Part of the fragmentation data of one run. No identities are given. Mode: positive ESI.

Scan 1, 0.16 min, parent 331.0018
80.971	2
88.108	8
91.051	27
92.054	18
98.980	100
149.015	33
150.020	33
174.981	23
176.981	35
205.079	7
206.074	5
206.081	10
206.087	5
226.908	4
240.058	4
252.982	39
254.980	22
314.132	64

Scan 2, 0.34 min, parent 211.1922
88.109	100
129.046	6
149.055	2
151.079	2
169.092	4
193.080	3
193.124	3

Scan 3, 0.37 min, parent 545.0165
104.993	6
135.001	53
186.990	3
187.002	4
217.004	6
217.075	8
268.997	19
299.009	100
299.059	4
320.925	5
381.015	4
381.084	16
381.097	3
402.942	3
433.011	4
463.015	38
466.953	3
484.932	5
484.996	7
545.013	91

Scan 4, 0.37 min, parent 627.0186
135.002	25
186.997	14
217.010	4
217.081	6
268.996	11
298.064	2
299.010	71
299.080	4
350.999	4
381.011	11
381.106	12
402.924	7
463.015	35
463.036	7
463.126	3
463.161	12
484.919	12
506.952	5
540.982	7
545.008	21
545.023	9
545.038	3
545.241	11
545.312	5
566.932	7
566.967	15
609.273	5
627.014	100

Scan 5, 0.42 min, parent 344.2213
88.113	3
98.984	18
100.112	2
147.040	2
147.081	2
152.061	4
153.068	4
174.991	14
215.024	7
228.095	4
233.033	4
251.001	14
251.050	4
267.136	3
302.122	3
309.147	8
327.006	41
327.078	100
327.156	5
327.199	10

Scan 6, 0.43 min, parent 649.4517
128.954	7
262.180	8
263.138	8
405.203	3
409.155	100
410.157	31
411.162	13
614.361	8

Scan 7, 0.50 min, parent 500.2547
59.052	10
88.114	8
100.114	7
105.069	5
114.067	9
114.091	14
115.077	2
117.092	14
121.064	4
157.122	3
175.133	16
233.175	10
267.125	3
291.215	8
349.258	4
387.178	37
401.192	3
425.318	4
440.099	2
447.215	2
465.174	7
483.182	3
483.351	100

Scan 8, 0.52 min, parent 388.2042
69.035	3
77.040	3
79.056	4
93.072	3
94.076	3
105.070	100
106.074	54
119.049	3
120.056	2
121.065	11
122.068	7
129.054	5
147.063	4
148.067	2
264.095	2
267.120	4
268.119	5
281.098	3
282.104	4
370.173	6
371.313	3

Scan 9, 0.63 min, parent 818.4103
119.084	12
135.081	4
267.120	2
281.134	6
369.169	2
387.179	26
404.205	13
415.209	100
432.237	55
818.404	32

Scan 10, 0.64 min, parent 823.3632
409.160	21
437.191	100
823.362	26

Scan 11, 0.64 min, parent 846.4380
119.085	10
135.080	3
281.138	6
415.210	100
432.236	49
846.439	29

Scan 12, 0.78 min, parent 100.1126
53.043	3
55.057	100
83.088	82
100.115	85

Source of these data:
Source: Rattus norvegicus
Material: lipid standards
Method: RP LC-QTOF
Data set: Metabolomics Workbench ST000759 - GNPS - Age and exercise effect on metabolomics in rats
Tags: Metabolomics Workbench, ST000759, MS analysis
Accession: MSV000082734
